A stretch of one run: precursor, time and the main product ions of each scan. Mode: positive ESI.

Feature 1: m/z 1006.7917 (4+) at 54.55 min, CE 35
1999.778|100
1998.941|17
1974.227|14
1951.927|10
1838.122|9
1961.765|9
1905.593|9
1948.955|8
1972.918|7
1900.013|6
1992.370|6
1978.708|5
1977.464|5
1914.606|4
1986.091|4
1907.988|4
1921.208|3
1991.587|3

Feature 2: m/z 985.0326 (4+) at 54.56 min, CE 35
925.056|100
961.107|94
947.969|67
1929.715|65
1979.256|62
1984.704|49
1995.628|48
1988.396|40
1837.752|31
1032.682|30
1057.450|28
1008.379|26
1961.633|23
1440.960|18
1116.107|17
1034.189|16
928.073|16
1131.330|15

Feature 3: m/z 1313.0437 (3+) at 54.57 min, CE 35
1965.348|100
1975.766|83
1917.835|71
1935.809|28
1948.377|28
1921.620|21
1827.361|16
1983.276|16
1994.784|15
1912.780|14
1970.769|14
1976.756|10
1913.922|10
1987.239|9
1964.617|9
1998.918|8
1966.938|8
1904.907|7

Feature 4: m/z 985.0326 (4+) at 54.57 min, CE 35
1988.590|100
1926.051|99
1975.775|52
1931.617|39
1959.836|27
1949.699|27
1999.912|26
960.790|24
1776.726|23
1892.632|23
1955.945|22
1944.870|21
1835.185|19
1915.760|16
1199.407|16
698.969|15
1965.611|15
1440.809|14

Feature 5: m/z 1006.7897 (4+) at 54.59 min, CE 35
1986.374|100
1899.952|81
1988.603|67
1989.811|51
1917.810|28
1995.649|18
1991.773|11
1990.617|10
1983.388|9
1753.544|9
990.017|9
1936.760|8
1928.051|7
1975.526|7
1981.972|6
1803.444|6
1921.567|6
1994.045|5

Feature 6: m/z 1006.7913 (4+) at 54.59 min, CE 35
1994.840|100
1967.125|97
1997.839|58
1986.401|25
1985.462|9
1981.777|9
1896.193|8
1968.141|7
1841.288|7
1971.684|6
1908.337|6
1953.931|5
1977.749|5
1987.499|5
1976.737|3
1955.254|3
1957.493|3
1871.552|3

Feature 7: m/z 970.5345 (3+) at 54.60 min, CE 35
1984.510|100
1993.782|59
1340.271|51
931.544|46
1961.212|46
941.044|24
1989.764|19
1235.112|16
1029.397|14
1916.615|13
1843.132|12
1449.602|9
1084.628|8
859.510|8
1999.573|8
730.867|7
879.777|7
1192.436|7

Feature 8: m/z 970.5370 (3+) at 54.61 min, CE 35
931.649|100
1340.492|90
1991.775|45
1029.619|35
941.595|29
1084.796|28
1192.597|21
940.961|21
894.007|20
1974.911|17
1094.824|16
908.830|16
1235.146|16
576.400|14
1235.859|14
1151.675|14
1320.543|14
997.795|14

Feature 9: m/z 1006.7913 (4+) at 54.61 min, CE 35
1995.763|100
1999.112|52
1978.720|48
1993.621|39
1959.947|30
1942.573|22
1997.306|20
1904.864|19
1967.912|18
1987.084|17
1940.699|15
1985.406|14
1975.773|12
1988.793|11
1973.031|11
1912.116|10
1981.775|10
1963.075|9

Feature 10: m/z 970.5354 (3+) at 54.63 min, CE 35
1989.069|100
931.639|16
1340.330|15
1955.422|11
1875.222|8
1925.052|7
1966.113|6
1235.089|6
1964.751|6
859.611|6
941.089|5
1192.668|4
1951.659|4
576.476|4
1984.855|3
1981.943|3
1151.777|3
1758.760|3

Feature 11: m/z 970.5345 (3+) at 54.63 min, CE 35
1982.933|100
1930.621|92
1991.747|78
931.697|42
1997.514|35
1977.583|31
1340.800|30
1890.081|27
1340.167|26
1235.566|21
1968.884|19
1029.566|18
1084.854|17
941.698|16
940.995|16
1914.754|14
1192.510|12
1151.934|11

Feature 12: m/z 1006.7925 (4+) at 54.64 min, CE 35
1946.917|100
1898.581|98
1997.764|61
1921.700|30
1920.043|29
1996.732|25
1915.604|25
1989.899|24
1902.589|21
1994.893|21
1939.011|19
1972.695|18
1927.167|14
1999.669|13
1932.763|11
1833.903|10
1971.635|9
1976.541|8

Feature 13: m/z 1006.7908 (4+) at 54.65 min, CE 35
1992.760|100
1940.767|21
1845.550|8
1972.800|5
1976.956|4
969.742|4
1985.356|4
1930.555|4
1946.226|3
1969.585|3
1936.508|2
1953.742|2
1957.582|2
1960.810|2
1854.622|2
1989.029|2
1858.484|1
1931.178|1

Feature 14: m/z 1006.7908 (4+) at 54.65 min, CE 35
1935.920|100
1996.472|21
1981.061|18
1941.552|17
1910.235|9
1962.288|8
1958.612|7
1999.814|7
1905.918|6
1971.771|5
1950.704|5
1835.108|4
1869.328|4
1853.615|3
1903.975|3
1925.444|3
1991.227|3
1833.583|2

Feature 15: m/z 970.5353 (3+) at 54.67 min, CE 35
1972.944|100
1996.215|76
931.439|29
941.258|26
1918.465|25
1340.228|23
1029.500|21
1980.842|20
1235.172|18
1968.608|13
1084.640|12
1993.578|12
1320.623|8
1894.525|8
1965.182|7
882.648|7
859.811|7
1959.967|7

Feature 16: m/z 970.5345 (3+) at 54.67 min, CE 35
1989.049|100
1926.666|98
1995.636|89
1340.529|71
931.703|56
1972.938|47
1998.930|41
1947.803|33
941.259|28
1876.591|27
1084.923|23
1235.825|20
1886.768|19
1957.668|17
859.790|17
1029.464|16
997.773|15
1235.119|15

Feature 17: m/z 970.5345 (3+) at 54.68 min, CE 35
1897.112|100
1993.030|41
931.338|41
1965.888|27
1932.703|23
1998.753|20
1968.443|19
1900.529|15
1996.480|15
1914.115|14
1961.560|14
1340.220|13
1235.170|13
941.133|13
1918.721|11
1990.500|10
880.047|9
1917.996|8

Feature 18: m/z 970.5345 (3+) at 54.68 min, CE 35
1992.625|100
1340.525|95
931.882|92
941.354|53
1970.853|48
1964.685|39
1084.894|33
1911.821|24
1235.133|24
1029.522|24
859.737|22
1235.746|22
1341.437|19
1978.817|16
1892.123|15
1988.830|15
894.157|13
1973.340|13

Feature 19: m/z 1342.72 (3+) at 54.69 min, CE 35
1913.849|100
1994.601|16
1985.909|14
1956.186|13
1953.888|12
1945.549|11
1999.509|9
1918.664|6
1983.482|6
1869.805|5
1949.814|4
1975.934|4
1938.185|4
1995.898|3
1929.248|3
1936.412|3
1327.564|2
1982.201|2

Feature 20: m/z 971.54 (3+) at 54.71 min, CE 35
1996.622|100
931.969|85
1995.180|74
1235.866|45
1340.658|40
941.442|33
1971.816|23
1923.404|23
1813.457|22
1998.497|20
1341.535|19
1084.974|18
1029.546|17
859.793|17
1951.497|16
879.906|13
1972.825|13
997.870|13

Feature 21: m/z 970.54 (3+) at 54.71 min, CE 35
1989.419|100
1969.059|71
1882.796|62
1991.349|55
931.465|49
1838.499|33
1979.628|32
1235.090|28
1997.274|27
1994.174|25
1937.207|23
1340.265|23
1950.620|22
1815.195|18
1029.488|18
1948.253|17
1953.439|17
1992.619|16

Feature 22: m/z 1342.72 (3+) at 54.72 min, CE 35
1956.191|100
1940.434|97
1995.798|60
1998.885|41
1969.608|33
1990.038|24
1982.667|16
1962.833|16
1997.495|13
1959.669|12
1976.550|11
1987.927|9
1994.943|7
1900.352|6
1984.856|6
1820.573|6
1896.585|5
1910.848|5

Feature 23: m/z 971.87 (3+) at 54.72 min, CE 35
932.210|100
1998.560|88
1981.322|85
1341.078|81
1236.347|49
941.394|41
1880.903|31
1942.328|26
942.161|23
1085.249|21
894.423|20
1825.642|20
1953.257|17
1341.816|17
908.738|16
1030.604|14
998.276|14
1986.803|14

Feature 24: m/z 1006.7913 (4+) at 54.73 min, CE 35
1904.771|100
1994.759|26
1996.392|16
1902.020|12
1892.673|12
1971.414|11
1943.608|9
1972.222|9
1968.779|8
1964.566|8
1967.727|7
1983.466|7
1981.393|7
1963.378|7
1864.926|7
1940.731|6
1965.689|6
1905.673|6

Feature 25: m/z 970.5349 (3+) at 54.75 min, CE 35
931.982|100
1977.570|65
1340.646|52
1973.295|51
1886.617|47
941.305|41
1966.076|25
1992.094|22
1341.410|21
1029.456|21
1085.007|18
731.321|17
1235.583|17
1922.062|15
1192.618|11
1236.444|11
1860.958|11
998.218|11

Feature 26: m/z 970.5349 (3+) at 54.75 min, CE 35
1965.279|100
1942.681|70
1992.377|62
1984.733|58
1969.862|54
1959.326|50
1997.465|48
1837.029|47
1975.320|44
1893.984|37
1945.498|35
1994.771|30
1976.253|24
1972.361|19
931.544|15
1974.474|15
1938.907|13
1909.046|12

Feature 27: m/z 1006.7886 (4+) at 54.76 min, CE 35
1981.103|100
1975.839|95
1863.302|50
1888.842|50
1958.207|44
1923.013|39
1987.057|31
1985.347|31
1952.857|25
1927.899|22
1908.770|22
1943.773|19
1968.930|17
1910.477|17
1979.649|16
1992.542|16
1844.291|13
1984.685|13

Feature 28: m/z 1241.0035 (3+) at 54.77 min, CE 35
1979.337|100
1958.133|18
1984.202|16
1640.588|8
1962.511|8
1988.704|8
1999.574|7
1967.506|7
1978.132|6
1927.385|6
1998.537|6
1879.203|5
1851.166|4
1203.598|4
1955.508|4
1164.177|3
1930.974|3
1444.394|3

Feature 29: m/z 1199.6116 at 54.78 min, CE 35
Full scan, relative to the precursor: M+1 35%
1034.448|100
735.446|84
709.397|39
806.516|39
935.623|14
570.385|12
491.365|7
905.355|5
1153.697|5
790.325|4
989.528|4
494.369|4
719.410|4
740.340|4
641.474|3
496.199|3
392.176|3
1016.458|3

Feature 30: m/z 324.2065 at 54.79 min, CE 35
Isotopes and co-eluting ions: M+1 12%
268.135|100
212.167|2
306.191|2

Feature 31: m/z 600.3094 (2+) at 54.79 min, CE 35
735.329|100
465.353|93
709.455|90
491.347|71
1034.544|54
517.684|44
394.220|40
806.605|29
437.375|20
935.426|18
265.215|17
294.940|17
570.494|12
707.292|10
583.174|9
638.121|9
537.272|8
509.013|8

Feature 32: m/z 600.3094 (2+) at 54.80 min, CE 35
735.380|100
465.125|80
709.348|79
491.359|58
1034.508|48
736.490|39
1035.684|33
517.793|30
806.371|24
710.285|23
936.521|23
935.335|21
466.280|17
394.102|16
437.327|16
518.438|15
807.194|13
295.142|12

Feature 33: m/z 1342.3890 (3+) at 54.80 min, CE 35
1993.554|100
1931.237|79
1989.002|54
1929.106|53
1940.051|46
1983.623|26
1992.055|20
1871.195|19
1924.010|17
1901.083|15
1979.196|13
1952.337|11
1986.177|10
1966.926|9
1971.519|8
1976.024|8
1957.807|8
1969.752|8

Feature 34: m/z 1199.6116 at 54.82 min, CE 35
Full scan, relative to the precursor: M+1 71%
735.433|100
1034.577|65
806.346|28
935.451|18
491.384|16
570.459|16
709.454|14
905.382|10
567.241|9
740.570|7
638.241|6
1144.732|6
689.349|4
465.195|4
887.089|3
983.154|3
1006.853|3
542.316|3

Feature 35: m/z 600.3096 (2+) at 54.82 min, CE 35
735.424|100
709.441|89
1034.494|84
465.185|58
491.346|57
935.532|29
806.570|25
517.751|17
394.197|13
295.112|10
437.204|10
265.133|7
591.285|6
638.378|5
553.891|4
503.812|4
468.369|4
562.194|3

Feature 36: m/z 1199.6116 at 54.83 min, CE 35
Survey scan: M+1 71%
735.417|100
1034.489|64
806.435|40
736.464|36
1035.577|32
709.320|29
935.524|19
491.308|12
570.355|12
710.341|10
807.433|9
936.589|8
1181.526|6
681.401|5
638.342|5
567.216|4
905.459|4
1006.680|4

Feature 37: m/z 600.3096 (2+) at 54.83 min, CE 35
735.399|100
465.157|72
709.376|70
1034.480|60
491.306|60
1035.641|31
517.898|28
736.435|24
710.410|24
806.410|23
935.385|18
394.214|18
638.350|9
562.281|8
437.325|8
492.311|8
466.300|8
936.415|7

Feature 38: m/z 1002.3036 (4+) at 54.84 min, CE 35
1978.885|100
1936.221|27
1854.321|20
1970.342|17
1971.529|16
1980.979|13
1990.909|12
1926.810|7
1990.130|7
1905.920|5
1947.840|5
1891.569|5
1105.860|5
1932.356|5
1856.523|5
1161.286|4
1892.813|4
1996.224|4

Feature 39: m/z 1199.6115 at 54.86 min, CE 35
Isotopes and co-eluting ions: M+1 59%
735.476|100
1034.509|76
806.398|30
709.417|26
491.357|23
935.573|14
790.193|9
641.392|9
1181.602|8
638.308|7
681.396|6
570.553|6
420.203|4
567.372|4
788.472|4
620.251|3
542.287|3
864.692|3

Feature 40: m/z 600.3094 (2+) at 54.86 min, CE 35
735.498|100
709.406|86
465.188|51
1034.563|51
491.286|45
935.462|33
806.506|23
517.786|21
394.246|12
503.810|11
437.112|9
295.095|7
562.540|4
582.690|4
318.140|4
638.529|3
265.257|3
577.365|3

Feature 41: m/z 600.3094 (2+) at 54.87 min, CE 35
735.415|100
709.368|84
465.172|64
491.277|53
1034.540|51
736.566|24
1035.574|23
935.471|21
710.416|19
517.739|15
806.364|14
394.098|14
437.212|11
936.598|10
466.282|9
492.458|9
295.055|8
503.896|8

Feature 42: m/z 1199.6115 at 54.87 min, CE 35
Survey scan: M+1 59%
735.425|100
1034.537|63
709.402|32
806.409|30
736.578|21
1035.550|19
491.314|15
935.436|14
570.447|11
807.487|10
710.359|9
936.526|7
638.573|6
905.485|5
681.385|5
1181.452|5
571.473|4
492.387|4

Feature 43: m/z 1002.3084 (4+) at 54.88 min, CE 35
1944.743|100
1960.606|82
1990.045|79
1963.021|23
1883.667|14
1923.439|12
1936.644|11
1980.556|9
1962.062|8
1912.624|8
1920.137|7
1968.568|6
1933.935|5
1993.553|5
1988.939|5
1971.964|4
1997.147|3
1984.367|3

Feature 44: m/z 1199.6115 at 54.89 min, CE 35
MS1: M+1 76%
735.427|100
1034.472|53
806.474|32
736.478|31
709.354|30
1035.533|26
491.319|17
807.503|14
935.558|14
570.372|12
710.459|10
571.483|7
936.580|6
905.402|6
641.423|5
1006.611|5
681.401|4
691.559|4

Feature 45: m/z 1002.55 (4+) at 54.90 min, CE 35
1938.381|100
1986.680|97
1956.945|68
1987.574|65
1899.664|39
1907.098|38
1882.089|36
1998.610|33
1949.076|32
1924.229|27
1971.736|25
1917.845|21
1997.188|18
1978.651|16
1943.400|16
1952.609|13
1988.638|13
1928.881|13

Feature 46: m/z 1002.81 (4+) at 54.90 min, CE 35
1979.391|100
1985.745|42
1972.740|36
1974.161|33
1995.103|27
1990.872|24
1998.023|21
1958.839|16
1971.010|15
1956.623|14
1840.366|13
1949.014|8
1997.364|8
1944.852|8
1942.794|7
1963.758|6
1981.857|5
1981.165|5

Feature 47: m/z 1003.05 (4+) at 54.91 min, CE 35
1994.589|100
1965.495|76
1896.018|69
1993.282|39
1956.796|37
1981.264|37
1954.601|28
1906.380|28
1989.114|24
1990.267|23
1950.228|21
1911.927|20
1867.659|19
1840.424|13
1999.724|12
1945.094|11
1972.753|11
1975.879|11

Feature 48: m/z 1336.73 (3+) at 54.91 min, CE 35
1965.030|100
1981.109|65
1947.739|63
1962.716|61
1959.512|47
1994.096|43
1998.964|42
1979.131|41
1891.826|34
1972.477|33
1978.435|31
1967.627|30
1989.382|29
1976.188|26
1872.477|23
1887.754|20
1904.402|19
1945.718|19

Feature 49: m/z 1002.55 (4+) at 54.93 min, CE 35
1989.477|100
1968.079|47
1998.029|37
1881.766|35
1852.943|20
1992.874|15
1978.660|14
1923.650|13
1994.043|13
1825.891|9
1984.287|9
1981.423|9
1992.112|9
1985.363|8
1815.399|8
1942.181|7
1924.310|7
1917.547|7

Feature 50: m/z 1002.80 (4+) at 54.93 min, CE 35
1989.802|100
1998.126|96
1982.568|65
1950.493|44
1967.648|36
1994.495|27
1900.113|27
1907.871|21
1885.997|21
1996.817|15
1992.166|14
1881.567|14
1984.967|13
1960.151|12
1998.849|11
1853.072|8
1970.227|8
1969.253|7

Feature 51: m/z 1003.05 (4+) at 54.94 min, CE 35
1969.574|100
1976.279|86
1964.889|69
1986.900|47
1988.642|35
1950.205|30
1941.044|29
1977.504|29
1951.699|26
1946.586|24
1854.250|17
1990.225|15
1914.157|14
1993.460|13
1997.272|13
1920.273|11
1904.791|10
1896.284|9

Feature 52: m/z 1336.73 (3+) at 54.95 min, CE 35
1924.025|100
1965.502|84
1961.769|69
1977.702|64
1951.131|59
1943.623|36
1931.642|35
1991.485|29
1891.335|28
1842.045|26
1994.010|23
1998.850|22
1892.427|16
1962.622|15
1995.183|14
1980.428|12
1997.524|12
1973.249|12

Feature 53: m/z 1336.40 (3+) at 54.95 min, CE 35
1993.915|100
1998.515|57
1970.170|45
1991.220|38
1980.049|38
1946.023|27
1916.240|25
1997.519|22
1937.467|19
1876.034|17
1967.118|15
1949.273|15
1975.135|14
1981.733|11
1975.919|11
1968.207|10
1892.854|10
1985.477|10

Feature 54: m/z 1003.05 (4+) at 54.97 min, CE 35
1991.082|100
1889.915|74
1944.136|67
1985.378|55
1964.465|31
1989.573|26
1933.805|25
1994.352|24
1939.580|19
1956.838|18
1680.507|17
1864.554|17
1913.479|16
1992.863|16
968.526|16
1893.841|13
1998.077|12
1946.705|11

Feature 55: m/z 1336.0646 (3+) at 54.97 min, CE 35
1969.827|100
1981.528|88
1931.294|76
1940.789|74
1993.547|53
1962.885|42
1975.978|38
1770.845|36
1907.357|34
1955.550|29
1952.265|29
1982.491|28
1958.005|26
1936.082|19
1956.947|17
1935.365|16
1992.427|16
1903.868|16

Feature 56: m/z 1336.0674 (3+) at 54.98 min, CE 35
1952.313|100
1908.432|92
1994.070|60
1949.871|57
1986.581|53
1962.978|45
1981.156|43
1938.684|27
1965.525|24
1859.135|24
1916.328|23
1885.995|22
1975.870|22
1998.498|20
1962.365|20
1917.818|20
1982.131|19
1851.602|19

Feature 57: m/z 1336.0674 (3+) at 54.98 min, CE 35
1975.032|100
1973.502|44
1928.707|37
1985.744|27
1896.925|18
1998.000|16
1951.755|14
1950.412|13
1955.806|10
1918.621|10
1938.092|10
1925.037|9
1857.023|9
1895.040|8
1907.315|8
1956.795|8
1892.208|8
1959.357|7

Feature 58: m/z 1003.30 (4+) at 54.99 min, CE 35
1994.205|100
1973.915|92
1951.243|91
1981.827|73
1947.106|39
1933.135|37
1959.108|28
1991.314|27
1970.781|27
1999.370|26
1936.115|21
1979.982|21
1962.646|21
1984.225|20
970.026|20
1948.254|18
1965.477|18
1969.816|17

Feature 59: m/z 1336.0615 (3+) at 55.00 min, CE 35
1940.660|100
1980.025|83
1938.316|62
1934.571|35
1998.016|28
1315.746|26
1974.386|25
1999.215|22
1994.665|17
1936.850|17
1923.728|15
1986.981|15
1926.492|15
1995.373|14
1947.018|13
1982.680|13
1971.525|13
1806.086|11

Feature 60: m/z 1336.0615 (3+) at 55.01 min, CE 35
1985.259|100
1978.207|26
1939.754|17
1866.595|16
1998.153|12
1938.779|11
1976.093|10
1965.483|10
1927.988|10
1839.958|10
1952.103|8
1899.394|8
1932.927|7
1960.824|7
1892.723|6
1936.140|6
1982.782|5
1879.908|5

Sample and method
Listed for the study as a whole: food metagenome, blank sample
MS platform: LTQ-FT (Thermo Fisher Scientific)
Run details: organism: food metagenome; food: Lactic acid bacteria beverages
Data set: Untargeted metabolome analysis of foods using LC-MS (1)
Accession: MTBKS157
